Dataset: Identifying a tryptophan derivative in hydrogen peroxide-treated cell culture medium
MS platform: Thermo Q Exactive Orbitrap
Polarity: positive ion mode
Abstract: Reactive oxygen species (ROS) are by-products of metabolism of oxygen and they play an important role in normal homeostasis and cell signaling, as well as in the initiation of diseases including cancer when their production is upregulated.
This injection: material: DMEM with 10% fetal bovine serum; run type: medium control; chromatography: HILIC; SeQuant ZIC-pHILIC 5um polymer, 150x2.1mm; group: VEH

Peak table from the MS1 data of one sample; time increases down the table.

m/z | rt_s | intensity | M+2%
337.0506 | 625 | 8.2e4 | -
418.5526 | 625 | 7.3e4 | -
877.0672 | 625 | 3.9e4 | -
342.0434 | 627 | 3.2e5 | -
716.0600 | 627 | 2.6e5 | -
448.0495 | 627 | 2.2e5 | -
391.0522 | 627 | 2.1e5 | -
393.0494 | 627 | 2.0e5 | -
339.0478 | 627 | 1.7e5 | -
395.0465 | 627 | 1.2e5 | -
311.5474 | 627 | 1.0e5 | -
419.5507 | 627 | 7.5e4 | -
310.5490 | 627 | 6.9e4 | -
392.0501 | 627 | 6.8e4 | -
871.0752 | 627 | 6.3e4 | -
97.0289 | 627 | 5.8e4 | -
552.5570 | 627 | 5.7e4 | -
313.5449 | 627 | 5.6e4 | -
553.5557 | 627 | 3.9e4 | -
288.0858 | 627 | 3.7e4 | -
452.0433 | 627 | 3.3e4 | -
416.5552 | 627 | 3.1e4 | -
367.5465 | 627 | 2.9e4 | -
444.0556 | 628 | 3.4e5 | -
551.0605 | 628 | 3.2e5 | -
285.0461 | 628 | 2.7e5 | -
501.0528 | 628 | 2.0e5 | -
499.0557 | 628 | 1.8e5 | -
283.0491 | 628 | 1.8e5 | -
550.0617 | 628 | 1.7e5 | -
287.0431 | 628 | 1.6e5 | -
874.0705 | 628 | 1.2e5 | -
873.0723 | 628 | 1.1e5 | -
872.0738 | 628 | 9.9e4 | -
450.0468 | 628 | 9.0e4 | -
607.0592 | 628 | 8.0e4 | 50
389.0554 | 628 | 8.0e4 | -
344.0403 | 628 | 7.9e4 | -
365.5491 | 628 | 7.0e4 | -
503.0495 | 628 | 6.9e4 | -
718.0207 | 628 | 6.8e4 | -
447.0503 | 628 | 6.6e4 | -
105.0905 | 628 | 6.6e4 | -
606.0606 | 628 | 6.1e4 | -
366.5480 | 628 | 5.7e4 | -
656.0678 | 628 | 4.5e4 | -
551.5589 | 628 | 4.3e4 | -
466.0562 | 628 | 4.3e4 | -
194.0093 | 628 | 4.0e4 | -
421.5479 | 628 | 3.7e4 | -
141.0667 | 628 | 3.7e4 | -
713.5643 | 628 | 3.5e4 | -
870.0765 | 628 | 3.2e4 | -
183.9957 | 628 | 2.7e4 | -
721.0537 | 630 | 3.0e5 | -
497.0587 | 630 | 1.6e5 | -
88.0642 | 630 | 1.5e5 | -
98.9839 | 630 | 1.1e5 | -
71.0377 | 630 | 8.9e4 | -
605.0616 | 630 | 8.1e4 | -
232.0436 | 630 | 7.7e4 | -
660.0626 | 630 | 7.6e4 | -
318.0526 | 630 | 6.6e4 | -
720.0176 | 630 | 6.2e4 | -
200.0071 | 630 | 6.0e4 | -
604.0625 | 630 | 5.4e4 | -
495.0615 | 630 | 5.3e4 | -
662.0598 | 630 | 4.9e4 | -
158.9809 | 630 | 3.2e4 | -
439.0636 | 631 | 1.8e5 | -
316.0552 | 631 | 1.6e5 | -
518.0376 | 631 | 1.2e5 | -
194.1284 | 631 | 1.0e5 | -
122.1054 | 631 | 9.1e4 | -
198.0968 | 633 | 1.8e5 | -
140.0104 | 633 | 9.5e4 | -
256.9635 | 636 | 3.1e5 | -
259.2626 | 636 | 2.9e5 | -
446.1581 | 636 | 2.6e5 | -
469.1967 | 636 | 2.6e5 | -
257.8330 | 636 | 2.4e5 | -
166.0261 | 636 | 2.2e5 | -
256.9730 | 636 | 2.0e5 | -
304.5857 | 636 | 2.0e5 | -
240.0993 | 636 | 2.0e5 | -
259.2522 | 636 | 1.8e5 | -
166.0622 | 636 | 1.7e5 | -
257.8198 | 636 | 1.7e5 | -
904.7830 | 636 | 1.6e5 | -
605.1712 | 636 | 9.9e4 | -
387.1689 | 636 | 9.6e4 | -
654.7470 | 638 | 3.2e5 | -
534.1850 | 638 | 2.7e5 | -
257.6083 | 638 | 2.5e5 | -
408.6426 | 638 | 2.0e5 | -
427.1597 | 638 | 1.9e5 | -
270.0931 | 638 | 1.9e5 | -
258.6096 | 638 | 1.9e5 | -
344.0720 | 638 | 1.7e5 | -
100.5638 | 638 | 1.4e5 | -
